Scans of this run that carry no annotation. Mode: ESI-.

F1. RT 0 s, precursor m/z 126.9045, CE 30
[126.9055, 999]

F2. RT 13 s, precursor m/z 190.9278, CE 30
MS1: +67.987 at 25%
[102.9482, 999]

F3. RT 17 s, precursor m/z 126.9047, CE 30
[126.9027, 999]

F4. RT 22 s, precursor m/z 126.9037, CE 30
[126.9055, 999]

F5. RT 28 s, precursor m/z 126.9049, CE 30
[126.9043, 999]

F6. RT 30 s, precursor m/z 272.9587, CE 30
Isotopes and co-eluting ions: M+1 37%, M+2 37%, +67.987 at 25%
[114.9885, 999] / [130.9839, 307]

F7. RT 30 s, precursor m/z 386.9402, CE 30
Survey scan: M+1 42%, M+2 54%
[114.9886, 750] / [130.9836, 55] / [158.9778, 999] / [216.9744, 30]

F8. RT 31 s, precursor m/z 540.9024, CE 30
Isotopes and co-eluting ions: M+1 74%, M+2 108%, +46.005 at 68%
[114.9886, 662] / [158.9778, 999] / [244.9617, 709] / [272.9593, 405] / [441.6529, 186]

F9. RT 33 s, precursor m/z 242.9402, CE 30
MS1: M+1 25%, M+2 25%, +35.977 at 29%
[114.9885, 999] / [130.9835, 230]

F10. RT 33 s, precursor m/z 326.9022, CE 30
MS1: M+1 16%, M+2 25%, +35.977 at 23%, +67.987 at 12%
[114.9883, 999] / [130.9824, 98] / [158.9785, 125]

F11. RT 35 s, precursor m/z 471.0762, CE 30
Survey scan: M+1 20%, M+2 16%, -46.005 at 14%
[128.9567, 292] / [143.0346, 110] / [179.0561, 271] / [341.1096, 999]

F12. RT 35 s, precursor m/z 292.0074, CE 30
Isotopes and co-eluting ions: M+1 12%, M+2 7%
[109.0291, 20] / [111.0454, 43] / [127.0393, 104] / [173.0433, 54] / [191.0561, 999] / [191.1428, 33]

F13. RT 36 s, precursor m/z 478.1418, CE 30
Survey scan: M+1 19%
[135.9196, 999]

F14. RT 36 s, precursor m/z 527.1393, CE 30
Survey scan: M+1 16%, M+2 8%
[110.9846, 135] / [152.9951, 41] / [185.0213, 999]

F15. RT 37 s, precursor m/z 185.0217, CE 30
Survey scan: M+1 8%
[110.9841, 999]

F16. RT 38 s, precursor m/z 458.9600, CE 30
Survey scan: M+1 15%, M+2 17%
[111.0082, 999] / [191.0200, 908] / [191.0565, 153]

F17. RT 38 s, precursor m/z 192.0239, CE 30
[112.0114, 999]

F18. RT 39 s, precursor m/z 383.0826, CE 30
[127.0388, 23] / [191.0558, 999] / [191.1366, 20] / [191.1510, 22]

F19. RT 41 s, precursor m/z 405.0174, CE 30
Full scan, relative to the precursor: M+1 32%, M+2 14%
[111.0081, 358] / [125.0087, 999] / [169.0008, 418] / [191.0199, 168] / [196.9932, 812] / [231.0399, 157]

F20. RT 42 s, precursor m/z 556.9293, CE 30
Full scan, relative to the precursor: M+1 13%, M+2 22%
[111.0077, 235] / [148.2317, 39] / [191.0193, 999]

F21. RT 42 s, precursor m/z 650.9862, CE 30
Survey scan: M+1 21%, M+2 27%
[111.0092, 159] / [191.0198, 999] / [193.8077, 29] / [458.9590, 135]

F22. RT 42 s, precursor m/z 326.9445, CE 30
[111.0080, 999] / [191.0577, 156]

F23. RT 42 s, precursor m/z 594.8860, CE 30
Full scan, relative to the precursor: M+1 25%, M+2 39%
[111.0083, 218] / [191.0201, 999]

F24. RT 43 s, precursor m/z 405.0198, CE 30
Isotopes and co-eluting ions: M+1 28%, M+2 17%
[111.0089, 274] / [125.0091, 688] / [167.0207, 378] / [168.9995, 681] / [191.0190, 255] / [195.0162, 146] / [196.9935, 999]

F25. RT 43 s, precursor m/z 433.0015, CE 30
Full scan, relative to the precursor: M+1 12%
[111.0081, 999] / [173.0093, 246] / [191.0205, 328]

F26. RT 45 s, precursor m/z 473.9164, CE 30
[155.9536, 326] / [212.9843, 999]

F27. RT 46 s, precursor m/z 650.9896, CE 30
[191.0196, 999] / [458.9574, 148]

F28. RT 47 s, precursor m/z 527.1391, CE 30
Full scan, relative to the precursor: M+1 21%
[110.9858, 179] / [185.0222, 999]

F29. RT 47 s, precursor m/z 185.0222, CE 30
[110.9844, 999]

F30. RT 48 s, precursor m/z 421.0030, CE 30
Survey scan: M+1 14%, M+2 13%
[111.0083, 999] / [130.9961, 54] / [191.0190, 389] / [191.0564, 44]

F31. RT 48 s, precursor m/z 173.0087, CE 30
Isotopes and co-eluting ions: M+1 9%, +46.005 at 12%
[102.0698, 999]

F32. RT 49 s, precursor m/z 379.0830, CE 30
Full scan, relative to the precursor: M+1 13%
[245.3674, 999]

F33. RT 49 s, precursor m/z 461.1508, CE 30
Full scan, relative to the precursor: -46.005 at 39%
[125.0235, 999]

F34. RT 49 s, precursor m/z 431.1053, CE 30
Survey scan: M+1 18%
[425.7318, 999]

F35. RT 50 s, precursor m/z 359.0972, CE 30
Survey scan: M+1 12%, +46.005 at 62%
[135.0451, 999]

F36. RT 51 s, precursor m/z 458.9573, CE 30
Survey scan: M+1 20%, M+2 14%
[111.0084, 999] / [117.0178, 762] / [191.0182, 765] / [191.0563, 365] / [235.8212, 237]

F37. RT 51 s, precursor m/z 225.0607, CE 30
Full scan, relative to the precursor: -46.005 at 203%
[108.4486, 999]

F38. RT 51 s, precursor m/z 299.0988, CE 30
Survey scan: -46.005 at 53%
[126.9057, 999]

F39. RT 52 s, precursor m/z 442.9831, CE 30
[191.0187, 999] / [308.9841, 718]

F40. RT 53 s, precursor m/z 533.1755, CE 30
[191.0560, 999]

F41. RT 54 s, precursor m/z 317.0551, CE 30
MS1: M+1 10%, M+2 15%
[136.9922, 469] / [317.0565, 999]

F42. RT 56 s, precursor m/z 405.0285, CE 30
[111.0078, 830] / [191.0201, 999] / [191.0566, 258]

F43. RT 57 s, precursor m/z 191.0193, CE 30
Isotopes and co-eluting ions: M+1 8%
[111.0087, 999]

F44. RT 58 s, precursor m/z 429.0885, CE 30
[191.0561, 999]

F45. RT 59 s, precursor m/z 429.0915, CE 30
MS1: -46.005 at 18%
[191.0557, 999]

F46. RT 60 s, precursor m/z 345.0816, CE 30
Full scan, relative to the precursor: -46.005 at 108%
[137.0241, 999]

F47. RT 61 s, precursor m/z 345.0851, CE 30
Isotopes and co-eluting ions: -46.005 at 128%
[137.0245, 999] / [192.5649, 74]

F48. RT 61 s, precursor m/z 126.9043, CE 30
[126.9054, 999]

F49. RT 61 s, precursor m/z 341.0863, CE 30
[133.0277, 623] / [161.0222, 999]

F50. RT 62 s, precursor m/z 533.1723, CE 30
[191.0561, 999]

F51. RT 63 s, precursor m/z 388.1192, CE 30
[117.9366, 999]

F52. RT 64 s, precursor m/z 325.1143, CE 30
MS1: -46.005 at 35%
[205.7600, 816] / [207.0112, 999]

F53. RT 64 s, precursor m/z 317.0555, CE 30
[225.0052, 999]

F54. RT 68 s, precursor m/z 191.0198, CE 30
[111.0083, 999]

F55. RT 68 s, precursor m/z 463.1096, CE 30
[168.0040, 999] / [463.1064, 526]

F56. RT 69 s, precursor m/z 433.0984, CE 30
[168.0087, 999]

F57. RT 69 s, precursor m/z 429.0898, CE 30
[191.0554, 999] / [231.0765, 131]

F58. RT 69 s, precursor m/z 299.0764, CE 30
[126.9042, 999]

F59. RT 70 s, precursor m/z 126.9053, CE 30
[126.9042, 999]

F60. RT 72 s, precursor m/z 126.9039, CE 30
[126.9041, 999]

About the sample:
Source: Ipomoea batatas
Mass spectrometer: Shimadzu LCMS-9030
Study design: Leaf metabolite profiles of four sweet potato cultivars grown in a randomized block trial in South Africa were compared by untargeted LC-MS. The aim was to find biochemical differences between cultivars.
Run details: extract: 80% methanol; material: leaves; method: reversed-phase C18, negative mode, Shimadzu LCMS-9030 qTOF; strain: Blesbok
Title: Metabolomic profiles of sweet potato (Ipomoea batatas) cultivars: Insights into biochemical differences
